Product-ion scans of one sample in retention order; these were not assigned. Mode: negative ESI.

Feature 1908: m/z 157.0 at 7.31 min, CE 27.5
#M/Z  RA [%]
85.0  1
111.0  1
112.0  2
113.1  7
124.8  1
126.9  1
128.0  1
129.0  3
138.9  7
157.1  100

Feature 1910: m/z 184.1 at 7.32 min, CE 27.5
#M/Z  RA [%]
89.0  29
97.1  9
100.8  8
109.0  19
139.1  61
140.3  10
141.1  22
162.9  6
165.1  100
166.0  17

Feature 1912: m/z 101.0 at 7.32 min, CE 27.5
#M/Z  RA [%]
56.9  2
73.0  1
101.0  100

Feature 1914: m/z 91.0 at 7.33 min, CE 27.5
#M/Z  RA [%]
59.0  3
70.9  7
88.9  3
90.9  100

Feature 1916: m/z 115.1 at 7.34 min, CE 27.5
#M/Z  RA [%]
70.9  1
97.1  1
115.0  100

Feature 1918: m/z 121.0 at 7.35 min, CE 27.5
#M/Z  RA [%]
77.1  4
92.9  1
120.9  100

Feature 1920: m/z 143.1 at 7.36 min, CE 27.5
#M/Z  RA [%]
86.0  1
98.0  1
99.0  5
103.0  1
114.1  2
115.0  1
123.9  2
125.1  6
143.0  100

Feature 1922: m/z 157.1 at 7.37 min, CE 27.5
#M/Z  RA [%]
85.1  1
112.0  1
113.0  7
114.0  1
129.1  1
139.0  6
157.0  100

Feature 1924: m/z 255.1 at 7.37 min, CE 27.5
#M/Z  RA [%]
211.3  18
232.1  12
233.1  8
235.9  11
236.9  100
238.0  9
246.0  21
247.0  20
254.8  12
255.4  17

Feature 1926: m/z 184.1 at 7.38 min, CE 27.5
#M/Z  RA [%]
88.9  18
97.0  8
109.0  6
125.0  5
139.1  70
141.0  8
153.0  11
165.0  100
166.0  12
166.9  13

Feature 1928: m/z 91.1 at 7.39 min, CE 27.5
#M/Z  RA [%]
59.0  5
70.9  8
88.9  2
90.9  100

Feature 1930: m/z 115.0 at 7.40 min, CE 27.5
#M/Z  RA [%]
59.0  1
70.9  2
97.0  1
114.9  100

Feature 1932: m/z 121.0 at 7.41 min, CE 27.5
#M/Z  RA [%]
76.9  5
78.1  1
120.9  100

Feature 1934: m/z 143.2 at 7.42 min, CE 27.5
#M/Z  RA [%]
81.0  1
99.0  4
100.1  1
113.0  1
115.0  1
125.0  7
126.0  1
143.1  100

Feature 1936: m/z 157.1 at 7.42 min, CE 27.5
#M/Z  RA [%]
85.1  1
98.9  2
100.9  2
112.1  3
113.0  7
116.9  1
129.0  1
129.9  1
139.1  9
157.1  100

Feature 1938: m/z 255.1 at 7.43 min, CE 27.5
#M/Z  RA [%]
137.2  9
182.3  4
191.1  4
192.1  3
211.0  7
212.1  4
236.8  100
237.9  6
246.0  26
255.0  12

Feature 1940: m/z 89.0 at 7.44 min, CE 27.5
#M/Z  RA [%]
59.0  1
88.9  100

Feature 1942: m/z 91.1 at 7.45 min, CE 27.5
#M/Z  RA [%]
58.9  6
70.9  7
75.0  1
88.9  3
91.1  100

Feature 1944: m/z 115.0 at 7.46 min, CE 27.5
#M/Z  RA [%]
71.0  1
96.9  2
115.0  100

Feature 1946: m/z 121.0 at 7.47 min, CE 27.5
#M/Z  RA [%]
77.0  5
121.0  100

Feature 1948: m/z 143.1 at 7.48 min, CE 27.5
#M/Z  RA [%]
72.9  1
98.1  2
99.0  3
113.1  1
114.0  1
114.8  1
124.0  1
125.1  4
143.0  100

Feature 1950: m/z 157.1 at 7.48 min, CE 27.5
#M/Z  RA [%]
97.0  1
99.1  1
110.9  2
111.9  1
113.0  6
115.1  1
137.0  1
139.0  3
157.0  100

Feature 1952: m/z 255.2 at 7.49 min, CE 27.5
#M/Z  RA [%]
192.0  10
199.0  7
211.0  20
226.8  12
236.1  26
236.9  100
238.0  15
239.2  13
246.1  9
255.1  65

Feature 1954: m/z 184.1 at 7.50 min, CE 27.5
#M/Z  RA [%]
69.2  16
84.4  11
88.9  47
93.0  12
100.9  14
125.1  18
139.0  89
139.9  22
140.9  23
164.9  100

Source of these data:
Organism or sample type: Rattus norvegicus
Instrument: Thermo Q Exactive Orbitrap
Study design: Study of cerebral metabolite pools in rat brain after acute cocaine injection and after withdrawal following repeated cocaine, compared with controls.
Run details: method: negative mode, reversed phase C18-PFP; material: brain tissue; chromatography: Reversed phase; ACE Excel 2 C18-PFP (100 x 2.1mm, 2um)
Study: Cocaine administration and withdrawal
Accession: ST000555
